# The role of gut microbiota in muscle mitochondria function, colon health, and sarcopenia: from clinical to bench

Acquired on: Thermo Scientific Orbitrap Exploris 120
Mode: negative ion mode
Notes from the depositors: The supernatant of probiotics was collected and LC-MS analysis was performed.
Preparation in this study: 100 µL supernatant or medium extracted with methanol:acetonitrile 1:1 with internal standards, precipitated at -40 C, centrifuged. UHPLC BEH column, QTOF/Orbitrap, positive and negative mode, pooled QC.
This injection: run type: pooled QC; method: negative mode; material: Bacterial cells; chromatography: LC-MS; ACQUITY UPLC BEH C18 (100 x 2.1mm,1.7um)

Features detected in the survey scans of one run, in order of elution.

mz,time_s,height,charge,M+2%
305.1,220,2.6e5,-,-
140.0,220,2.2e5,-,-
237.1,220,1.9e5,-,-
573.3,220,1.7e5,-,-
529.3,220,1.3e5,-,-
325.1,220,1.1e5,-,-
323.1,220,9.4e4,-,-
302.1,220,1.6e6,-,-
332.1,220,1.3e6,-,-
143.0,220,1.1e6,-,-
125.0,220,1.1e6,-,-
550.3,220,1.0e6,1,-
308.1,220,7.6e5,-,-
225.1,220,7.3e5,-,-
251.1,220,6.9e5,-,-
255.2,220,6.2e5,1,-
285.1,220,6.1e5,-,-
699.3,220,5.8e5,1,-
417.2,220,5.6e5,1,-
349.1,220,5.6e5,-,-
248.0,220,4.7e5,-,-
393.1,220,4.7e5,-,-
361.2,220,3.9e5,-,-
492.2,220,3.0e5,-,-
429.2,220,2.6e5,-,-
580.3,220,2.6e5,-,-
582.3,220,2.3e5,-,-
528.2,220,2.3e5,-,-
590.8,220,2.2e5,-,-
710.3,220,2.2e5,-,-
296.1,220,2.1e5,-,-
511.2,220,2.1e5,-,-
153.0,220,2.0e5,-,-
749.4,220,1.1e5,-,-
505.3,220,1.1e5,-,-
779.9,220,1.0e5,-,-
278.6,221,2.6e6,-,-
640.3,221,2.6e6,1,9
373.2,221,1.9e6,-,-
191.0,221,1.8e6,-,-
421.2,221,1.5e6,-,-
576.2,221,1.5e6,1,13
280.1,221,1.4e6,1,-
548.1,221,1.2e6,-,-
275.1,221,1.2e6,-,-
484.2,221,9.6e5,-,-
279.1,221,8.0e5,-,-
337.1,221,7.8e5,-,-
227.1,221,7.3e5,-,-
439.2,221,6.5e5,1,-
201.1,221,6.4e5,-,-
186.0,221,5.7e5,-,-
257.1,221,5.0e5,-,-
268.1,221,4.9e5,1,-
111.0,221,4.6e5,-,-
447.2,221,4.1e5,-,-
840.4,221,4.1e5,1,-
203.0,221,3.5e5,-,-
499.2,221,3.5e5,-,-
465.2,221,3.3e5,-,-
289.1,221,3.2e5,-,-
995.5,221,3.1e5,1,-
95.0,221,2.9e5,-,-
452.2,221,2.8e5,-,-
274.1,221,2.5e5,-,-
521.2,221,2.4e5,1,-
545.2,221,2.4e5,-,-
497.7,221,2.2e5,-,-
498.2,221,2.2e5,-,-
426.7,221,1.8e5,-,-
478.2,221,1.8e5,-,-
426.2,221,1.7e5,-,-
479.2,221,1.6e5,-,-
591.3,221,1.4e5,1,-
442.2,221,1.4e5,-,-
238.1,221,1.1e5,-,-
178.0,222,2.2e6,-,-
569.3,222,1.3e6,1,-
218.0,222,1.2e6,-,-
419.7,222,5.6e5,-,-
656.3,222,5.0e5,-,-
413.2,222,3.6e5,-,-
309.1,222,3.5e5,-,-
688.3,222,3.1e5,-,-
373.7,222,2.5e5,-,-
185.1,222,2.2e5,-,-
137.0,222,2.1e5,-,-
397.2,222,8.3e4,-,-
134.0,222,8.0e4,-,-
595.3,222,1.0e6,1,-
230.1,222,6.7e5,-,-
853.4,222,5.6e5,1,-
297.1,222,4.7e5,-,-
474.2,222,4.1e5,-,-
252.1,222,2.7e5,-,-
298.1,222,2.5e5,-,-
122.1,222,2.3e5,-,-
745.4,222,2.0e5,-,-
405.2,223,2.3e6,1,-
811.4,223,1.5e6,1,10
405.7,223,8.0e5,-,-
316.5,223,5.2e5,-,-
624.3,223,3.0e5,1,-
634.2,223,2.6e5,-,-
442.7,223,2.6e5,-,-
440.7,223,1.8e5,-,-
831.9,223,1.7e5,-,-
828.4,223,1.2e5,-,-
882.4,223,1.1e5,-,-
687.3,223,7.3e4,-,-
470.2,224,1.3e6,-,-
489.2,224,1.1e6,1,-
495.7,224,3.4e5,-,-
832.4,224,1.8e5,1,-
539.7,224,1.8e5,-,-
169.0,224,1.7e5,-,-
648.9,224,1.5e5,-,-
689.3,224,1.2e5,-,-
256.2,224,1.1e5,-,-
1080.5,224,8.5e4,-,-
270.1,224,7.7e4,-,-
611.1,224,9.7e5,-,-
523.3,224,7.6e5,-,-
272.2,224,6.1e5,-,-
278.1,224,4.9e5,-,-
568.3,224,4.6e5,-,-
674.8,224,4.5e5,-,-
675.3,224,3.7e5,-,-
598.8,224,3.5e5,1,-
648.4,224,3.1e5,-,-
566.3,224,2.9e5,-,-
344.2,224,2.8e5,-,-
371.2,224,2.6e5,-,-
315.0,224,2.2e5,-,-
182.0,224,1.6e5,-,-
636.8,224,1.5e5,-,-
923.6,224,1.4e5,-,-
585.3,224,1.3e5,-,-
413.7,224,8.5e4,-,-
386.2,225,4.9e5,-,-
517.2,225,4.3e5,-,-
443.7,225,4.2e5,-,-
430.2,225,4.1e5,-,-
542.2,225,2.6e5,-,-
228.1,225,1.8e5,-,-
771.4,225,1.7e5,-,-
721.3,225,1.4e5,-,-
637.3,225,1.2e5,-,-
385.7,225,9.8e4,-,-
587.2,225,8.0e4,-,-
531.2,226,1.5e6,1,-
722.3,226,1.5e6,1,-
246.1,226,1.3e6,-,-
360.6,226,1.2e6,-,-
361.1,226,4.2e5,-,-
501.3,226,3.8e5,-,-
770.4,226,1.7e5,-,-
621.3,226,1.6e5,-,-
199.0,226,1.3e5,-,-
550.2,226,2.6e6,1,-
444.2,226,1.7e6,1,-
121.0,226,1.5e6,-,-
588.1,226,1.5e6,1,-
255.2,226,5.7e5,-,-
202.0,226,4.6e5,-,-
285.1,226,4.1e5,-,-
419.2,226,3.7e5,-,-
170.0,226,3.3e5,-,-
274.6,226,1.7e5,-,-
554.3,226,1.7e5,-,-
768.3,226,1.4e5,-,-
845.4,226,1.3e5,1,-
564.2,226,1.2e5,-,-
536.2,226,1.1e5,-,-
536.7,226,7.7e4,-,-
415.1,227,1.4e6,-,-
355.1,227,9.5e5,-,-
374.1,227,5.5e5,-,-
611.3,227,4.8e5,-,-
661.2,227,3.8e5,-,-
657.3,227,3.6e5,-,-
440.2,227,2.3e5,-,-
481.1,227,2.1e5,1,-
786.4,227,1.4e5,-,-
461.2,227,1.3e5,-,-
699.8,227,1.2e5,-,-
711.3,227,1.1e5,-,-
697.3,227,8.3e4,-,-
215.1,228,1.5e6,-,-
519.2,228,1.5e6,1,-
305.0,228,9.6e5,-,-
496.2,228,8.6e5,1,-
71.0,228,7.2e5,-,-
514.3,228,6.6e5,-,-
326.1,228,4.6e5,-,-
699.3,228,2.1e5,-,-
305.5,228,2.0e5,-,-
449.2,228,9.6e4,-,-
658.2,228,2.4e6,1,-
186.0,228,1.7e6,-,-
